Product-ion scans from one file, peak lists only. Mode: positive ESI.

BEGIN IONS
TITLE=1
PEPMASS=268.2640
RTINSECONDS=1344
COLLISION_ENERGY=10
268.2640 100
80.9480 1
END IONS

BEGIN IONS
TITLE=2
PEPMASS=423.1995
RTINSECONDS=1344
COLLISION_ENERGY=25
423.1994 100
END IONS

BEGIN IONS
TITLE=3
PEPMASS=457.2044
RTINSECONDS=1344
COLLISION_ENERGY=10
457.2044 100
441.3210 9
327.1409 7
267.1200 8
253.1042 5
197.0779 10
193.0830 7
137.0567 50
123.0411 17
121.0616 5
END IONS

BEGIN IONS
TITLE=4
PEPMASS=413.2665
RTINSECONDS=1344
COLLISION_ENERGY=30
413.2664 100
END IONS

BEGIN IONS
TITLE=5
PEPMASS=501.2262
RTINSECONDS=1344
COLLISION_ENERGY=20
501.2244 4
142.9387 100
END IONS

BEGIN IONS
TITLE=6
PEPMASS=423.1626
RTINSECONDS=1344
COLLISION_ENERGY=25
423.1628 100
365.1575 1
END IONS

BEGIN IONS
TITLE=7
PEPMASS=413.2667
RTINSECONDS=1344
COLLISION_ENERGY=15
413.2665 100
END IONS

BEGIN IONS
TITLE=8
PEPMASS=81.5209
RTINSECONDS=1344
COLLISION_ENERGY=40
79.0182 13
74.9756 2
70.0128 5
56.9650 100
54.0341 4
53.0388 3
END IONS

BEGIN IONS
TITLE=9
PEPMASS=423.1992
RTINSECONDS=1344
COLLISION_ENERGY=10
423.1991 100
401.0576 1
383.0899 2
383.0470 1
382.0946 1
338.0922 1
END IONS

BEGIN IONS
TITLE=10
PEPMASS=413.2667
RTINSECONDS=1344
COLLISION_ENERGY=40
413.2664 100
END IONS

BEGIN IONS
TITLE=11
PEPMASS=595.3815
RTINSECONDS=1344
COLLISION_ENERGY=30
595.3812 100
470.2638 1
END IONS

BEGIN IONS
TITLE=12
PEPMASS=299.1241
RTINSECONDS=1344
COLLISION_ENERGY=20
299.2001 1
299.1243 100
END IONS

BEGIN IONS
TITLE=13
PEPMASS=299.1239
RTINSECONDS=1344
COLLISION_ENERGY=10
299.2571 1
299.2001 1
299.1241 100
END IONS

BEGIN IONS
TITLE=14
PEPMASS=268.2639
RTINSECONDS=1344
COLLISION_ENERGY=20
268.2639 100
268.1794 1
END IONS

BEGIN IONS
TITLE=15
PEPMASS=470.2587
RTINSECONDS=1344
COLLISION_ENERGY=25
470.2586 8
465.2528 64
465.2170 3
447.2421 100
447.2056 16
429.2315 23
387.1835 2
END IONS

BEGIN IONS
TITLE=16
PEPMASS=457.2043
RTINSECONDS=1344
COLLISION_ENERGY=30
197.0777 16
193.0828 12
179.0669 14
165.0901 11
165.0514 13
164.0801 12
137.0564 100
123.0408 72
121.0612 38
89.0587 11
END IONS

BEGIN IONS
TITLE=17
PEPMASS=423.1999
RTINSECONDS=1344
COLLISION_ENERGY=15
423.2346 2
423.1997 100
END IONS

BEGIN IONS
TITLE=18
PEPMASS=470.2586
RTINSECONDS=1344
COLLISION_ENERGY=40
470.2580 5
465.2530 21
452.2482 9
447.2421 94
429.2316 100
411.2210 16
387.1830 3
373.1673 6
299.1302 3
297.1149 3
END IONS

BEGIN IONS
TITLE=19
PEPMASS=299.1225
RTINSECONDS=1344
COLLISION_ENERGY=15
299.1229 100
END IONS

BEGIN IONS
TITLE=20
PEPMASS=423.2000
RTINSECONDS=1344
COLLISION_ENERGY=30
423.1996 100
232.9284 2
214.9177 2
178.2254 1
80.9479 2
END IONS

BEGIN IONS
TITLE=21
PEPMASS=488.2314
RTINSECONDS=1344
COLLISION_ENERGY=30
470.2203 9
465.2151 22
447.2044 100
429.1942 7
401.1982 7
387.1833 10
385.2036 18
373.1674 14
357.1726 7
327.1257 6
END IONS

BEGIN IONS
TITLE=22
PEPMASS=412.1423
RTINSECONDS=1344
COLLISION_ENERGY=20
412.1423 4
337.2525 5
332.1855 20
319.2423 3
245.0112 9
169.1414 7
168.1380 100
165.0543 6
95.0489 4
74.0961 3
END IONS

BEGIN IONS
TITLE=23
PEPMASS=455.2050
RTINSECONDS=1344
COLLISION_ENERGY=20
455.2046 100
414.1218 4
373.0957 2
279.1260 3
261.1148 2
251.8990 3
END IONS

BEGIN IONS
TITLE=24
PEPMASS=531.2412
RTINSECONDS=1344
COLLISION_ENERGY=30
355.1877 46
309.1820 14
211.0936 26
197.0779 25
193.0827 10
179.0673 25
151.0724 13
137.0567 74
123.0411 100
121.0617 30
END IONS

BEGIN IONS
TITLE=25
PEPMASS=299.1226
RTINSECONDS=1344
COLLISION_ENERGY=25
299.1231 100
243.8978 1
235.8935 1
107.0851 1
81.0699 2
END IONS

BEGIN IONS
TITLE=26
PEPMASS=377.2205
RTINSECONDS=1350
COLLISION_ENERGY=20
377.2201 100
354.0031 1
335.9924 1
195.1227 1
90.9766 2
80.9478 2
END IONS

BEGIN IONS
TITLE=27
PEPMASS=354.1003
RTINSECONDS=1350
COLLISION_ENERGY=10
354.1005 100
331.9156 10
331.0268 2
313.1384 2
308.8995 1
290.8868 1
274.1432 3
272.8757 1
271.9159 1
248.9000 1
END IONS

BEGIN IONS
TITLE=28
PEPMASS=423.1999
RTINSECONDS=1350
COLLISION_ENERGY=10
423.1994 100
400.8290 4
400.1794 2
399.8292 4
382.7843 2
358.7990 2
210.0763 1
196.9547 1
178.2280 4
165.2046 2
END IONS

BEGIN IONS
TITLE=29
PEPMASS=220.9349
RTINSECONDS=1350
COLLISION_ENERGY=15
203.1440 4
198.0241 29
193.0644 4
180.0000 4
156.9693 5
138.9592 3
133.0858 4
90.9768 100
89.0597 7
84.9598 3
END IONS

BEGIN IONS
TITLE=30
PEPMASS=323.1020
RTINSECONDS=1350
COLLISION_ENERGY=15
305.2480 3
300.8698 5
282.9048 4
282.8594 4
281.9716 3
281.8589 4
277.8533 4
277.0964 100
259.8424 3
258.8432 4
END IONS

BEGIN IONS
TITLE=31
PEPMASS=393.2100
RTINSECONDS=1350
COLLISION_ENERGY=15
393.2096 100
364.9370 3
346.9275 7
324.8933 5
279.0125 3
263.9625 2
257.0310 3
229.9959 2
228.9980 2
80.9477 3
END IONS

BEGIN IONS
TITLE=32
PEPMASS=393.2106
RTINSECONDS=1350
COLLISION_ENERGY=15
393.2106 100
370.8323 2
369.8250 2
342.8408 2
328.8540 2
324.8940 3
250.9393 3
232.9285 8
215.8282 1
214.9176 5
END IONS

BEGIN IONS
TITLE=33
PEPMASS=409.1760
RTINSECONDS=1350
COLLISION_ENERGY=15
391.2858 53
386.8012 52
386.1270 55
373.2759 51
344.8235 53
340.8643 100
336.9501 46
235.1695 51
196.1743 48
107.9674 47
END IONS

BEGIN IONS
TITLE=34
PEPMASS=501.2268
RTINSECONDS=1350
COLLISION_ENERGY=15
501.2259 15
142.9389 100
END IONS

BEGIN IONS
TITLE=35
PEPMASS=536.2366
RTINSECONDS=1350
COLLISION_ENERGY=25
536.2366 7
513.2204 38
495.2093 100
438.2698 4
433.2635 6
415.2526 28
397.2421 18
370.7494 3
335.2667 3
331.0529 3
END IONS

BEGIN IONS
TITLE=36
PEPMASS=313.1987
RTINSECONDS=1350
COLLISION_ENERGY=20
313.1984 100
289.9273 6
271.9160 10
266.9108 50
248.9001 79
238.9158 5
230.8894 9
220.9051 6
201.0727 7
91.0529 5
END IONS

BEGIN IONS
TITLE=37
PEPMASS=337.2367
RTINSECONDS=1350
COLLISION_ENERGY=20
337.2354 100
329.9549 1
329.2680 1
308.9804 1
308.9004 3
290.8755 4
273.8657 1
272.8662 3
109.1013 1
69.0986 1
END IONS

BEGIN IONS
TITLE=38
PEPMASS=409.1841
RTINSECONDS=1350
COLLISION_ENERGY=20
409.1831 100
350.8950 4
340.8648 6
324.1832 5
282.9050 3
278.8931 5
248.9005 5
220.9345 5
82.9451 3
80.9481 16
END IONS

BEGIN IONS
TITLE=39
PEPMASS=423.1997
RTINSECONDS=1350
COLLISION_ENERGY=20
423.1997 100
404.8817 3
377.8065 3
376.8073 4
269.9095 4
212.0755 3
126.0353 3
109.0609 2
90.9768 3
80.9479 3
END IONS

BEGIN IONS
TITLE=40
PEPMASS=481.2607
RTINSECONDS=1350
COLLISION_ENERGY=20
481.2628 100
419.9174 2
404.4625 3
301.8771 3
206.0121 2
147.1046 3
114.0806 3
99.9044 3
85.1110 2
68.9441 2
END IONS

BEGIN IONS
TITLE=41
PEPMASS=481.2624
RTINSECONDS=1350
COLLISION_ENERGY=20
481.2625 100
475.8504 4
462.8647 4
434.8672 8
423.3006 4
398.6512 4
350.8931 4
300.9137 5
193.0480 4
80.9480 4
END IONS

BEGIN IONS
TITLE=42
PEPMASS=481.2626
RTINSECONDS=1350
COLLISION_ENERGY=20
481.2627 100
461.8945 3
409.7277 2
258.0002 3
239.8064 2
178.2284 7
133.0867 3
122.0641 3
109.0160 2
62.9542 2
END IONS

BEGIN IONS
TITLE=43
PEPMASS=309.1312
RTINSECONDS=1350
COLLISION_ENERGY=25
309.1315 100
286.9330 16
286.1411 5
268.9216 10
263.8743 7
262.8766 16
257.8769 11
244.8641 16
90.9768 5
84.9601 17
END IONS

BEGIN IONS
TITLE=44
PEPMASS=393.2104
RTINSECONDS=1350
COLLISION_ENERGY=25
393.2104 100
339.3403 1
335.3043 3
328.8491 1
290.2463 2
250.9398 1
232.9289 2
214.9181 2
126.0527 3
80.9480 2
END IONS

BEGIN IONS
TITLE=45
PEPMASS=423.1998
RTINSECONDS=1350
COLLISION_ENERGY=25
423.1998 100
400.1812 7
390.0254 3
269.9102 5
251.8994 6
243.0200 3
232.9288 8
214.0805 3
178.2260 11
65.0158 3
END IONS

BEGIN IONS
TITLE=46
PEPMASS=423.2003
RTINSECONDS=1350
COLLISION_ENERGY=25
423.1997 100
389.0123 2
380.7365 2
271.9815 2
251.8984 2
232.9288 3
214.9179 2
140.1587 2
138.0256 2
80.9479 3
END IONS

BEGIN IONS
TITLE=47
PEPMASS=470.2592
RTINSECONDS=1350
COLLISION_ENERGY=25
470.2589 11
465.2527 59
447.2422 100
447.2060 13
429.2326 35
266.2166 5
226.0400 21
223.1710 5
176.0786 6
80.9482 6
END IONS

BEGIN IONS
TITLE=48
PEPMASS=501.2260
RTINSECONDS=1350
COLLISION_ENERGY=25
142.9386 100
89.0596 2
80.9477 2
END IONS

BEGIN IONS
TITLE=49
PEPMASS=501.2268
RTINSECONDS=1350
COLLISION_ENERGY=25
142.9389 100
END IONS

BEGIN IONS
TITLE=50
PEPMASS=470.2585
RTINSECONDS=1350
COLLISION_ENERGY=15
470.2565 9
465.2533 78
465.2144 6
447.2423 100
447.2075 7
429.2314 11
389.2198 4
294.1031 7
226.0399 5
178.9778 4
END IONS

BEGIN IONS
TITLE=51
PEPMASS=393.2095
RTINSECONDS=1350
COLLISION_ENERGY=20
393.2099 100
364.9379 3
346.9268 9
324.8936 3
279.0130 3
268.0004 3
257.0316 3
228.9984 3
90.9765 3
80.9479 4
END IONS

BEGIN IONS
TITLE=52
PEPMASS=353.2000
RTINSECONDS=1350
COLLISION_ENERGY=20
353.2001 100
335.2388 2
312.1484 1
306.9056 2
259.0853 4
241.0748 2
89.0598 1
END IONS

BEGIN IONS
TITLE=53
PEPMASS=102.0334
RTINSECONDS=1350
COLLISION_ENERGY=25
61.0400 100
56.9652 4
END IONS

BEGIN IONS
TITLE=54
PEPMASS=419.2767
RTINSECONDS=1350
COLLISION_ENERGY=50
419.2789 100
333.1664 16
293.1350 27
171.0613 21
155.0663 19
149.0217 16
142.0584 18
112.0477 26
90.9749 14
83.0084 34
END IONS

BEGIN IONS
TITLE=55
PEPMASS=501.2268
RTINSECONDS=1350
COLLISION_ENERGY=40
147.1913 2
142.9389 100
END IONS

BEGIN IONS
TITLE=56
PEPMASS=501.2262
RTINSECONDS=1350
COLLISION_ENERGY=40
433.2317 4
228.9986 2
142.9386 100
82.9448 3
80.9479 3
END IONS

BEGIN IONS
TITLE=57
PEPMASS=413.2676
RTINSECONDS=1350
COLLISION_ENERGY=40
413.2668 100
378.3744 6
250.9395 6
237.9091 6
232.9287 16
214.9184 8
213.9204 8
178.2279 18
84.9600 9
80.9479 12
END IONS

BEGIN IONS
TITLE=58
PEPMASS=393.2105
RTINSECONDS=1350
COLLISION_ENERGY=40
393.2102 100
250.9387 3
232.9284 7
220.9051 4
214.9179 5
204.9336 3
186.9228 3
178.2256 3
84.9598 4
80.9479 3
END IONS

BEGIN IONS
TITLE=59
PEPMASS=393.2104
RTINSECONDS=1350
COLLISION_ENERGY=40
393.2101 100
302.6678 1
243.1022 1
204.9338 1
204.0522 1
191.7875 1
178.2271 3
137.1608 1
111.9439 1
84.9599 1
END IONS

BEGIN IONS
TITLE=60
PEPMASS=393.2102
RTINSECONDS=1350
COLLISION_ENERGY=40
393.2104 100
232.9283 5
214.9180 3
206.9288 3
204.9336 4
178.2280 5
176.9384 2
84.9599 3
82.9450 3
80.9480 6
END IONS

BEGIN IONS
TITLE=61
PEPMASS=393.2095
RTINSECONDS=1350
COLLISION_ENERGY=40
393.2101 100
291.0070 4
243.1008 7
229.0361 7
226.9972 4
217.1045 4
211.0257 7
178.2255 6
82.9451 4
80.9480 9
END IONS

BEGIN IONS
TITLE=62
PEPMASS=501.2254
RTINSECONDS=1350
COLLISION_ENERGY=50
435.7379 4
433.2325 6
358.7655 4
356.0719 4
236.1947 4
229.9957 4
228.9994 4
142.9387 100
94.0614 3
80.9478 9
END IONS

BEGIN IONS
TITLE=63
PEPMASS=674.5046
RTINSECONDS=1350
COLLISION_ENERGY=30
175.1298 12
157.1191 3
133.0826 4
117.0875 53
115.0719 9
101.0926 3
99.0769 6
89.0562 4
59.0454 100
57.0298 9
END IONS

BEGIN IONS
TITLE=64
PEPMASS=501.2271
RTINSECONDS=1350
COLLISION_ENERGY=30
142.9389 100
END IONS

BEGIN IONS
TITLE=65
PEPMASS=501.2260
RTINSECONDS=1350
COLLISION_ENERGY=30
178.2257 4
142.9386 100
80.9478 2
END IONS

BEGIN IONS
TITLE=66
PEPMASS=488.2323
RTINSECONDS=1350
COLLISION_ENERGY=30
470.2232 10
465.2158 28
447.2418 8
447.2050 100
429.1945 10
401.2002 8
387.1833 9
385.2052 11
373.1671 16
327.1267 13
END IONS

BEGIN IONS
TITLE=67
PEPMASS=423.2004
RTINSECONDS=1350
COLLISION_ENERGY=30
423.1996 100
413.1248 7
279.1266 6
251.8997 7
232.9281 10
227.9009 7
178.2064 7
140.9790 7
82.9448 9
80.9479 18
END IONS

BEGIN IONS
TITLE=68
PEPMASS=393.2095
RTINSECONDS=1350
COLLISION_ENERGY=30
393.2107 100
306.9794 3
272.9966 5
256.9064 3
243.1017 4
229.0363 3
228.9983 4
226.9978 5
211.0255 3
80.9480 7
END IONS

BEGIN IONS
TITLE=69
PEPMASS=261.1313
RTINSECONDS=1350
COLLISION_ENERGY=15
261.1312 100
END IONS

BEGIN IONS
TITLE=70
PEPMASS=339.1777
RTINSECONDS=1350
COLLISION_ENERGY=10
339.2894 5
339.2679 3
339.1778 100
338.3420 1
338.2819 1
338.2565 1
338.2376 3
END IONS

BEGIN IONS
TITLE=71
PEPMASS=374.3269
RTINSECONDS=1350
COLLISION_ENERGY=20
374.3269 100
255.2322 83
END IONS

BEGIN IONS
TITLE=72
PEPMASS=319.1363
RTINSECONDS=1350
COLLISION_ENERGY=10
319.1361 100
301.2162 1
296.0557 1
278.0448 4
255.8743 3
END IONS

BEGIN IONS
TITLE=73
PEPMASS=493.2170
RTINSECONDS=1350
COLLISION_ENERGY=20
493.2173 100
429.1727 1
429.1410 2
288.9211 2
89.0597 1
80.9479 2
END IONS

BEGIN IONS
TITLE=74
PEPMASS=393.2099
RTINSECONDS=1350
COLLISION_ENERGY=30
393.2105 100
335.3039 10
290.2459 9
288.9687 2
268.2635 3
243.1012 5
228.9983 2
226.9976 2
126.0526 8
80.9478 4
END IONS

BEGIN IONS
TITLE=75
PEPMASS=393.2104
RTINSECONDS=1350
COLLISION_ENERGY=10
393.2107 100
370.8307 1
369.8255 1
329.1647 1
324.8933 1
232.9282 1
178.2261 1
END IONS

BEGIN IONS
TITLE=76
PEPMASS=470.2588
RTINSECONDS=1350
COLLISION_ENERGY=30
470.2579 8
465.2531 54
465.2167 2
452.2487 4
447.2423 100
447.2063 10
429.2315 40
411.2213 4
387.1830 3
373.1692 3
END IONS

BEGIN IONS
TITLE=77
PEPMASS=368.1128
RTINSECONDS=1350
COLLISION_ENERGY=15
368.1133 77
288.1570 100
203.0686 22
END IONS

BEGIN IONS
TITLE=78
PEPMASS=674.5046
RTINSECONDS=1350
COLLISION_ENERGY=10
674.5042 100
658.4815 4
657.4777 25
407.2986 2
349.2562 3
291.2142 4
233.1720 6
175.1298 7
117.0877 4
59.0456 1
END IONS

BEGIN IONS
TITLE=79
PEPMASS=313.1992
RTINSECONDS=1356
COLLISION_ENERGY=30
313.1987 100
266.9114 7
250.9391 12
238.9164 6
233.9372 5
220.9056 6
210.9217 7
192.9107 6
91.0542 5
84.9599 10
END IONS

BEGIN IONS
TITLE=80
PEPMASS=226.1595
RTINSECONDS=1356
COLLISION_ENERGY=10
226.1596 100
185.9833 2
185.0237 3
184.9860 18
180.0185 2
179.9807 4
162.0078 5
161.9699 9
143.9593 2
140.9961 6
END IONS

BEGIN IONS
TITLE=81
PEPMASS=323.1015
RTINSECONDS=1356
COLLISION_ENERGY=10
323.1011 36
300.9166 11
300.8697 21
299.9818 17
299.8689 22
282.9059 42
282.8579 18
281.9720 25
281.8601 20
277.0965 100
END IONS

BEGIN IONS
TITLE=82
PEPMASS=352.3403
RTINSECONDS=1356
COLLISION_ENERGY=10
352.3403 100
329.9214 4
329.3237 30
329.0226 4
328.8885 3
328.8553 7
328.8261 3
311.3145 3
232.9284 5
114.0664 3
END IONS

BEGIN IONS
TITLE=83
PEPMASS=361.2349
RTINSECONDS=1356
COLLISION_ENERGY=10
361.2348 100
344.6755 1
339.1010 2
338.1050 4
338.0344 1
321.0901 4
321.0159 2
320.0939 5
319.9295 4
200.0000 1
END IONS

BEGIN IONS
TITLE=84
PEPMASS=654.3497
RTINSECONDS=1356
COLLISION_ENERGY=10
654.3478 7
630.1260 5
544.9918 6
477.0909 5
468.3008 5
411.2561 5
299.1930 6
204.0870 100
186.0764 8
178.2253 9
END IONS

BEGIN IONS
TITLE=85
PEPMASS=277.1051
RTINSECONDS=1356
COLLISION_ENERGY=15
277.1046 100
259.2054 3
259.1325 7
254.0097 4
248.9397 5
235.9933 5
233.0696 4
231.1740 3
212.9778 11
80.9478 6
END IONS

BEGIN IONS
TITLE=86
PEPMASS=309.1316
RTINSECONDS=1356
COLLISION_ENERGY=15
309.1314 100
291.1961 4
286.9322 3
285.9105 2
285.8697 7
280.9054 2
268.9225 2
262.8772 4
244.8652 6
89.0599 3
END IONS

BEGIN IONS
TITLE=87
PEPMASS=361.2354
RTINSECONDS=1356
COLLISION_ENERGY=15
361.2346 100
337.9381 3
319.9292 8
319.9092 1
268.9846 2
230.9929 5
220.9344 3
202.0387 2
184.0277 2
80.9477 3
END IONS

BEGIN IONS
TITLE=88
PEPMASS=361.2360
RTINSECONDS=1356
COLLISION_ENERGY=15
361.2349 100
337.9390 3
319.9297 9
230.9931 5
224.0288 1
220.9342 2
184.0278 3
173.0779 2
82.9447 1
80.9478 4
END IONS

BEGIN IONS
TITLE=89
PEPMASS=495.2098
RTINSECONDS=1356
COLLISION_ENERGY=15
495.2091 100
472.2485 4
472.1517 5
467.9189 4
415.2523 11
397.2428 6
301.8851 4
224.1902 4
183.0028 4
97.0378 4
END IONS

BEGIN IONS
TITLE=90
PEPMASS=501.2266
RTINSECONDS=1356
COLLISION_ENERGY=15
501.2267 17
142.9388 100
END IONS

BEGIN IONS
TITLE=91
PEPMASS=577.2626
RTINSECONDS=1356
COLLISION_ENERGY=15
536.2360 18
536.1633 8
531.2284 12
513.2204 100
495.2096 80
355.0702 11
290.7532 3
253.1340 5
245.9737 6
154.9393 3
END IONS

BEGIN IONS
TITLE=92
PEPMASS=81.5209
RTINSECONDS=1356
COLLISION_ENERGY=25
79.0182 18
74.9757 2
70.0129 8
56.9650 100
54.0341 3
END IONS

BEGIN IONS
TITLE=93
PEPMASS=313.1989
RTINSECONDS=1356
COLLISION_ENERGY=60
218.9486 13
210.9212 16
194.9487 15
192.9103 16
182.9262 15
176.9382 26
164.9155 15
102.9704 21
84.9598 100
56.9647 18
END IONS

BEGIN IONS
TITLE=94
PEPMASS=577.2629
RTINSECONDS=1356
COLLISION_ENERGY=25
536.2349 8
513.2200 45
495.2521 4
495.2096 100
482.6839 3
415.2527 20
397.2426 11
236.9467 7
218.9361 3
195.9590 6
END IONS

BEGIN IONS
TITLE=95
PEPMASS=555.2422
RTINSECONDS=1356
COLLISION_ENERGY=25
543.5020 4
513.2209 10
495.2108 24
424.5052 4
415.2527 6
237.9809 15
232.9755 25
214.9649 100
213.9704 7
196.9540 17
END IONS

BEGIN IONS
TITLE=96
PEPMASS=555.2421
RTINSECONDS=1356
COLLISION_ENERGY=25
513.2214 8
495.2102 23
418.4048 6
400.7648 5
373.1324 5
237.9805 9
234.8799 5
232.9755 18
214.9649 100
196.9542 14
END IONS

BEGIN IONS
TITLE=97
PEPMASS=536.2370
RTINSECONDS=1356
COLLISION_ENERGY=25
536.2369 8
513.2208 46
495.2520 4
495.2100 100
433.2637 8
415.2533 45
397.2423 36
299.0624 4
281.0529 4
178.2257 8
END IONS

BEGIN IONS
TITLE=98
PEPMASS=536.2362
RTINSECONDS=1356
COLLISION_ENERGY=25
536.2360 56
513.2201 86
495.2093 100
438.2688 24
433.2640 13
415.2522 43
397.2419 15
299.0622 12
163.1483 5
149.1326 5
END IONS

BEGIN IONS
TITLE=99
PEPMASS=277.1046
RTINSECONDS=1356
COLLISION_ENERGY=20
277.1044 100
253.8802 6
248.9391 6
235.9929 7
233.0696 8
231.1737 10
230.8805 7
212.9773 28
212.9456 6
80.9477 9
END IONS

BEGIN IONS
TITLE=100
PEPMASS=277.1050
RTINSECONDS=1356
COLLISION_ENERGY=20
277.1049 100
251.0790 6
233.0696 14
231.1745 12
230.8811 12
212.9775 29
198.0551 6
189.0432 7
122.0576 8
80.9478 7
END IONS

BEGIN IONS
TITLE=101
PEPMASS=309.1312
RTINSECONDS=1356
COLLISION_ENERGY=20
309.1307 100
291.0060 3
280.9777 3
280.9051 4
272.9960 3
257.8763 6
244.8641 4
116.8995 2
90.9767 8
80.9477 3
END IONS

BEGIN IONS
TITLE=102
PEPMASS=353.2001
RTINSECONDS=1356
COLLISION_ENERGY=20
353.1992 100
335.2377 7
306.9060 5
284.9561 3
259.0860 7
202.0385 9
184.0278 6
178.2261 3
122.0574 4
80.9476 6
END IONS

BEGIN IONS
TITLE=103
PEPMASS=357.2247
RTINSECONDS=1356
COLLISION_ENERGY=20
357.2245 100
333.8528 19
321.1220 5
317.0220 6
315.8409 7
310.8998 8
288.9220 8
220.9347 15
90.9765 10
80.9478 6
END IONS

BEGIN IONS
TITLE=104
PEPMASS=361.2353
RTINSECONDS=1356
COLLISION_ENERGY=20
361.2355 100
286.7485 1
273.9542 1
250.9393 3
220.9343 2
178.2144 1
158.8378 1
125.0892 1
82.9450 2
80.9478 3
END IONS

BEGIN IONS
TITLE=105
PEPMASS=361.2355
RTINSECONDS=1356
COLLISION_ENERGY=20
361.2354 100
351.9280 1
343.2263 2
338.9092 2
325.2162 2
320.9002 3
300.2244 1
232.9282 2
80.9478 3
60.9475 1
END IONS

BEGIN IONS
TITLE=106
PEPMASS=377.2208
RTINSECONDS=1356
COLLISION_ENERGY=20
377.2206 100
355.0044 2
336.1385 2
195.1234 2
192.1832 2
182.7894 1
151.0966 2
136.1201 2
135.1169 2
89.0598 1
END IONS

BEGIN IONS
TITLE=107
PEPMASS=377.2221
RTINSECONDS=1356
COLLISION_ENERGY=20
377.2207 100
374.9764 2
354.1490 2
341.2474 1
336.1389 2
217.2699 1
192.1828 2
173.0011 1
135.1170 2
122.9002 1
END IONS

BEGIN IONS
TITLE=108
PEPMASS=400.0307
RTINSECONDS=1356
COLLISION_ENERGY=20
377.0759 6
252.1052 8
251.1020 100
199.0728 2
90.9768 3
END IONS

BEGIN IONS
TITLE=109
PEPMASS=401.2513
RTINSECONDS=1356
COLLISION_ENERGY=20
401.2514 100
378.0793 4
365.1470 2
337.1417 1
252.1055 3
251.1021 14
232.9283 2
178.0321 4
126.9913 1
80.9479 2
END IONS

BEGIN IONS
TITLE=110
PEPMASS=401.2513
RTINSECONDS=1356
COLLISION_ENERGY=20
401.2514 100
368.2697 2
336.8847 3
250.9388 4
232.9284 11
220.9348 3
214.9175 6
178.2263 9
80.9478 6
61.9588 2
END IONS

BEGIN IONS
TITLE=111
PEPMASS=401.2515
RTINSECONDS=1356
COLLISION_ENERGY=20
401.2516 100
263.1750 2
251.1025 5
232.9286 11
214.9176 4
141.0037 2
90.9766 3
82.9451 2
80.9479 2
55.9660 2
END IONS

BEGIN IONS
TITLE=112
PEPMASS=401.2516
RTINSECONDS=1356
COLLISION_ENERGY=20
401.2517 100
276.2373 2
252.1066 3
251.1019 3
232.9290 5
214.9178 2
162.9567 2
133.0860 2
122.9597 2
121.9047 2
END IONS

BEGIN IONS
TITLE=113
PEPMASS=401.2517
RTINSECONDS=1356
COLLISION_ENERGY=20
401.2520 100
396.2723 1
383.1159 1
311.8974 1
269.3051 1
248.9008 1
232.9288 3
214.9189 1
158.8166 1
88.1167 1
END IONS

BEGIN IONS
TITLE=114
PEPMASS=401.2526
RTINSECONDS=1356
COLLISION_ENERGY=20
401.2517 100
343.2145 1
252.1051 1
251.1024 3
240.9872 1
233.0352 1
232.9290 1
178.2087 1
178.0326 1
87.9417 1
END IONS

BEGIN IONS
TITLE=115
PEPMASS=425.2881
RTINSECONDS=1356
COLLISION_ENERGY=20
425.2874 100
408.2650 7
402.9949 3
401.9951 16
390.2531 4
383.9843 4
288.9217 4
232.9274 4
220.9346 3
80.9478 2
END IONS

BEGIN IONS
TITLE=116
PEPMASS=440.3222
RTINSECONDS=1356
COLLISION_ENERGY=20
423.2961 8
417.9687 5
416.9699 5
331.0833 7
313.0719 5
251.1023 11
185.1538 100
178.2275 15
114.0664 28
71.9696 4
END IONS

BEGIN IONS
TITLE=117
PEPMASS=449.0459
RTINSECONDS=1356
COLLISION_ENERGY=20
449.0464 19
426.1393 19
426.0013 19
408.0176 16
381.0597 100
331.0833 11
313.0730 22
251.1018 95
220.9062 11
178.2259 17
END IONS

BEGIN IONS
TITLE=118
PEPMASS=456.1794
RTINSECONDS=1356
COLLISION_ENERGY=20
456.1794 100
432.9908 4
393.6902 3
329.3278 3
287.8798 3
251.8969 3
251.1020 6
208.0017 84
174.0138 8
119.9249 3
END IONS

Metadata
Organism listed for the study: Homo sapiens
Study: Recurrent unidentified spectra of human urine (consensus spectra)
